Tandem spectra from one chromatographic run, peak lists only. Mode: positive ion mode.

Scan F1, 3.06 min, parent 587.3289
116.0703(8)
212.1278(3)
213.1231(100)
214.1266(16)
216.1230(16)
230.1369(7)
234.1321(12)
246.1106(4)
247.1208(5)
254.0793(5)
263.1395(6)
263.1736(4)
264.1216(7)
271.1078(4)
291.1750(4)
293.1870(8)
311.1969(7)
312.1977(3)
321.1795(7)
329.2065(10)
331.1271(13)
339.1953(5)
341.1508(39)
342.1515(9)
349.1370(4)
357.2025(4)
371.1582(8)
389.1716(46)
390.1728(11)
407.1819(8)
426.1750(3)
503.2845(4)
533.3049(3)
551.2224(15)
552.2220(4)
569.2449(4)

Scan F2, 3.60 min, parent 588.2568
136.0757(9)
198.0923(9)
214.0862(19)
216.1227(20)
217.1277(10)
229.1503(14)
234.1371(9)
244.0962(11)
246.1109(10)
262.1064(13)
263.1408(50)
264.1248(33)
279.1356(14)
280.1167(100)
281.1214(16)
282.1318(9)
295.1615(10)
298.1325(13)
311.1385(23)
326.2068(17)
341.1501(15)
343.1640(19)
359.1612(20)
360.1545(10)
389.1729(10)
426.2021(19)
503.2854(9)
504.2139(100)
505.2148(27)
533.2953(10)
534.2260(17)
535.2307(11)
552.2337(83)
553.2382(43)
570.2420(13)
588.2526(17)

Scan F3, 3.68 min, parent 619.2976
125.9901(3)
213.1219(5)
264.1219(4)
269.9372(3)
289.9428(4)
290.9283(3)
291.9374(4)
310.1755(8)
325.1541(3)
329.9594(3)
331.9547(7)
333.9462(2)
343.1642(7)
351.9608(7)
352.9461(2)
353.9546(4)
371.9669(3)
373.9640(4)
393.9702(17)
395.9658(2)
411.9825(4)
413.9771(14)
415.9713(12)
455.9876(17)
457.9877(5)
475.9943(19)
477.9898(40)
478.9875(4)
535.2617(2)
540.0052(100)
541.0084(8)
558.0172(35)
559.0181(3)
583.2763(5)
584.2815(3)
602.0295(3)

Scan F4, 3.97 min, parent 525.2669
70.0659(4)
120.0792(4)
136.0802(5)
146.0609(4)
152.0728(4)
194.1190(20)
196.1356(4)
213.1243(12)
214.1271(5)
223.1085(4)
239.0941(4)
239.1385(37)
240.1430(7)
259.1620(4)
265.1174(4)
291.1735(6)
309.0866(4)
326.1622(4)
333.1927(6)
336.1882(6)
337.1845(7)
358.1753(7)
361.1855(9)
362.1942(4)
378.2160(4)
396.2254(19)
397.2284(5)
447.2191(4)
465.2367(7)
466.2168(16)
467.2251(9)
488.2074(4)
508.2366(4)
523.1971(4)
523.2416(4)
525.2654(100)

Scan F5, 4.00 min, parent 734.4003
116.0702(4)
177.0571(3)
197.1277(3)
213.1230(100)
214.1249(10)
217.1392(3)
230.1390(3)
261.1611(3)
264.1265(6)
282.1321(6)
311.1749(4)
312.1917(8)
339.1694(4)
341.1902(9)
359.1945(5)
369.1833(10)
377.2076(5)
387.1942(16)
388.1935(5)
395.2153(4)
405.2029(7)
438.2372(5)
468.2497(14)
469.2467(3)
486.2611(10)
487.2615(3)
488.2197(6)
489.2169(3)
504.2664(5)
505.2704(3)
522.2842(7)
536.2454(5)
622.0347(4)
644.0078(4)
680.3624(4)
732.3380(4)

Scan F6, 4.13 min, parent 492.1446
144.0809(6)
172.0610(8)
251.0819(15)
255.0746(14)
261.0664(7)
263.0772(11)
264.0919(6)
279.0759(32)
281.0904(17)
282.0985(9)
291.0768(33)
292.0824(6)
299.1036(13)
309.0870(100)
310.0891(24)
327.0981(33)
328.0976(7)
331.1497(24)
335.0912(9)
338.1151(28)
339.1137(6)
362.1133(41)
363.1164(8)
364.1257(8)
365.1069(6)
374.1142(8)
382.1392(6)
383.1163(7)
392.1228(13)
410.1374(35)
411.1353(10)
426.1118(43)
427.1165(11)
428.1454(27)
429.1454(8)
474.1340(7)

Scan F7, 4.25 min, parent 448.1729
70.0569(5)
120.0819(9)
130.0626(7)
200.1056(9)
205.0935(5)
228.1016(100)
229.1085(12)
255.0775(5)
263.0834(15)
269.1286(7)
281.0923(17)
287.1375(5)
297.0743(11)
297.1213(8)
299.0984(12)
302.1511(15)
309.0858(18)
310.0897(7)
315.1336(42)
316.1311(6)
325.0833(5)
325.1173(15)
326.1194(6)
327.0998(12)
382.1277(6)
384.1380(6)
412.1580(7)
428.1353(6)
445.2155(5)
446.2177(6)

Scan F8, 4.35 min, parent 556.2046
116.0699(4)
196.0612(31)
197.0638(3)
255.0741(4)
279.0786(4)
281.0944(3)
291.0773(14)
292.0792(4)
299.1029(5)
306.0840(3)
309.0873(100)
310.0915(19)
326.1143(6)
327.0995(42)
328.1052(7)
330.0902(10)
344.1269(5)
345.1080(5)
347.1130(11)
348.1132(3)
360.0930(3)
375.1109(3)
377.1247(3)
378.1091(36)
379.1120(8)
395.1350(36)
396.1205(47)
397.1246(16)
413.1459(73)
414.1490(14)
415.1505(3)
423.1311(22)
424.1323(6)
441.1405(24)
442.1425(10)
539.1821(5)

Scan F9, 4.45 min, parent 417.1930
130.0648(5)
156.0805(5)
158.0961(41)
159.0986(5)
168.0799(8)
171.0927(4)
182.0606(7)
185.0726(4)
185.1073(7)
188.0721(6)
196.0738(4)
213.0646(5)
215.0823(6)
216.1216(4)
225.0649(7)
227.0809(15)
229.0609(5)
237.0681(6)
243.0760(6)
251.0814(7)
255.0741(15)
263.0817(13)
264.0847(4)
279.0778(7)
281.0921(22)
282.0956(4)
291.0763(33)
292.0784(6)
299.1029(20)
309.0876(100)
310.0898(18)
326.1108(4)
327.0973(29)
328.0999(6)
398.1361(19)
399.1355(8)

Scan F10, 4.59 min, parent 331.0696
149.0597(15)
155.0588(5)
167.0634(9)
183.0559(11)
195.0563(7)
205.0759(5)
206.0803(7)
209.1056(7)
211.0482(12)
213.0679(14)
219.0897(16)
221.0730(14)
222.0785(15)
223.0872(14)
229.0611(10)
235.0879(9)
237.1029(25)
247.0880(20)
248.0873(6)
251.0810(42)
252.0863(5)
257.0575(5)
263.0815(7)
264.0879(5)
265.0966(88)
266.0990(17)
275.0818(21)
283.1074(36)
284.1064(8)
287.0779(16)
293.0923(100)
294.0949(19)
295.0989(6)
311.1029(48)
312.1058(9)
331.0672(23)

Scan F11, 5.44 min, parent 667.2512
263.1353(6)
281.0927(6)
291.0792(9)
309.0890(31)
310.0902(7)
343.1333(7)
359.1172(5)
360.1003(13)
361.1071(6)
377.1262(52)
378.1236(16)
405.1181(16)
540.0010(6)
622.0292(100)
623.0396(9)

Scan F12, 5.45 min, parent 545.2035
159.0963(6)
188.0707(14)
251.0854(6)
281.0903(12)
282.0951(7)
283.0824(6)
291.0833(6)
299.1026(73)
300.1034(14)
309.0885(21)
327.0980(82)
328.1058(11)
384.1189(6)
449.1561(6)
465.1542(10)
467.1663(10)
468.1711(9)
495.1664(13)
496.1712(9)
513.1757(100)
514.1786(34)
515.1922(7)
543.3146(5)

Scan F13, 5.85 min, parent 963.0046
85.0294(21)
129.0532(44)
141.0153(14)
147.0643(38)
163.0597(19)
177.1651(11)
203.1817(15)
247.2100(12)
331.0927(11)
405.3507(11)
406.3569(11)
423.3645(63)
424.3655(23)
441.3738(41)
442.3765(22)
481.0877(11)
491.2422(34)
491.7428(18)
500.2453(33)
500.7425(14)
507.1330(100)
599.3940(10)
645.2966(10)
660.2762(12)
720.4282(15)
720.9177(12)
724.8339(11)
733.3206(17)
733.8172(13)
734.3059(11)
809.4547(11)
853.4224(12)
854.4244(11)
889.4674(17)
889.9656(11)
890.4756(14)

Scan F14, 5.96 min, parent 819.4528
361.0752(13)
819.4532(100)

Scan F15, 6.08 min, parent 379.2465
379.2458(100)

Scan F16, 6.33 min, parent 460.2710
107.0848(9)
111.0415(8)
119.0857(100)
120.0891(11)
129.0513(7)
133.0659(9)
135.0798(63)
136.0833(6)
147.0624(5)
281.1400(9)
371.2107(7)
415.2147(10)
424.3143(5)

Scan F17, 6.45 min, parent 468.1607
184.0726(8)
263.0821(100)
264.0820(16)
281.0930(25)
282.0943(11)
291.0809(7)
309.0877(41)
309.1247(5)
394.1192(7)
468.1562(12)

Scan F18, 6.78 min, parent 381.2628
363.2534(14)
379.2495(16)
381.2631(100)

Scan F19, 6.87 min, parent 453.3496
131.0022(3)
175.1236(32)
176.1261(8)
235.0853(4)
263.0818(100)
264.0842(35)
265.0914(4)
279.2284(5)
281.0927(36)
282.0904(15)
282.2796(66)
283.2835(10)
291.0801(10)
309.0865(38)
310.0911(19)
376.1639(4)
377.1727(4)
451.2076(3)

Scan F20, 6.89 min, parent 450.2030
175.1195(5)
206.0863(3)
263.0822(100)
264.0841(15)
281.0928(35)
282.0973(9)
282.2796(12)
291.0786(9)
292.0764(3)
309.0884(39)
310.0908(8)
376.1657(10)
377.1700(3)
450.2060(9)

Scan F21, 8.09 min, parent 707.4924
291.2312(4)
707.4938(100)

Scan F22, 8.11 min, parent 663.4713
247.2057(2)
291.2302(2)
622.0333(6)
663.4678(100)

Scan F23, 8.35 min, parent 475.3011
251.0471(84)
252.0499(15)
307.1094(100)
308.1142(22)
363.1712(77)
364.1740(19)
419.2349(5)

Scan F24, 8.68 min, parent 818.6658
184.0749(8)
262.2548(5)
280.2619(5)
298.2735(16)
674.6457(6)
675.6540(4)
692.5759(9)
692.6583(100)
693.6608(45)
694.6617(12)

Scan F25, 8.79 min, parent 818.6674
184.0721(16)
262.2520(7)
280.2659(14)
281.2725(5)
298.2745(17)
454.4253(5)
674.6450(7)
692.5674(5)
692.6559(100)
693.6585(50)
694.6602(15)

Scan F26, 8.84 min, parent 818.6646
184.0748(27)
185.0802(5)
262.2513(5)
280.2607(11)
298.2784(15)
299.2717(6)
674.6588(9)
692.6560(100)
693.6639(60)
694.6600(12)

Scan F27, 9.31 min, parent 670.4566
667.4127(6)
670.4569(100)

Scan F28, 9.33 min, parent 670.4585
389.2445(4)
573.4870(3)
621.4102(2)
667.4027(7)
670.4569(100)

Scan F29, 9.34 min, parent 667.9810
280.2616(61)
389.2579(62)
447.2924(79)
563.3866(51)
621.4165(51)
622.0382(100)

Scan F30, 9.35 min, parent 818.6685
184.0757(10)
185.0789(4)
245.2293(3)
262.2494(5)
280.2665(7)
298.2762(11)
674.6435(3)
675.6462(3)
692.6588(100)
693.6615(45)
694.6611(11)

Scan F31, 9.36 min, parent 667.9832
175.1338(100)
447.2932(96)
621.4283(86)
622.0272(84)

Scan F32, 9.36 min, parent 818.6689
184.0733(15)
245.2259(3)
262.2540(2)
280.2646(9)
298.2749(12)
631.5583(3)
674.6401(7)
675.6528(3)
676.6440(2)
692.6603(100)
693.6643(48)
694.6597(11)
695.6734(4)

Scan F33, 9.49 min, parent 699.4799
573.4818(5)
574.4950(5)
575.5189(6)
577.5330(5)
599.5046(5)
699.4781(100)

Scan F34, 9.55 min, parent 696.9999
117.0931(43)
175.1343(64)
389.2583(97)
447.2989(100)
505.3431(61)
573.4944(81)
575.4999(41)
597.4891(40)
679.4593(40)

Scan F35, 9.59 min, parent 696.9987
157.1010(53)
313.2832(49)
384.3276(100)
389.2423(66)
401.3590(64)
573.4913(94)
575.5005(44)
597.4880(53)
621.4048(48)

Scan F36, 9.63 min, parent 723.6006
595.4771(20)
596.4723(7)
597.4822(5)
599.5067(10)
601.5147(6)
721.4843(5)
723.6017(100)

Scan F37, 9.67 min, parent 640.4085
171.0141(6)
617.4056(12)
617.9051(6)
618.4122(8)
640.4103(100)

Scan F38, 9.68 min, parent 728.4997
157.1060(3)
599.5005(5)
601.5241(4)
602.5303(4)
603.5154(4)
728.5022(100)

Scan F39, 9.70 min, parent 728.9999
117.0917(4)
331.2100(2)
371.2459(2)
389.2544(2)
447.2906(4)
505.3328(3)
599.5079(2)
600.5003(2)
601.5183(3)
729.0008(100)

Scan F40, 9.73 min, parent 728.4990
117.0907(1)
118.0923(1)
175.1330(2)
331.2002(1)
389.2570(2)
447.2892(1)
505.3396(2)
563.3754(2)
599.5042(2)
601.5192(2)
621.4182(1)
622.4208(1)
679.4611(2)
728.5008(100)

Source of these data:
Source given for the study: food metagenome
MS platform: maXis
Method: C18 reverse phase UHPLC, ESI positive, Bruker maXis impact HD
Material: Miso_fermented_soybean_paste
Setting: solid material, frozen
Food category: food_source_plant
Extract: ethanol-water (19:1)
Data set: GFOP - Food - Beverage - Data set 1
Keywords: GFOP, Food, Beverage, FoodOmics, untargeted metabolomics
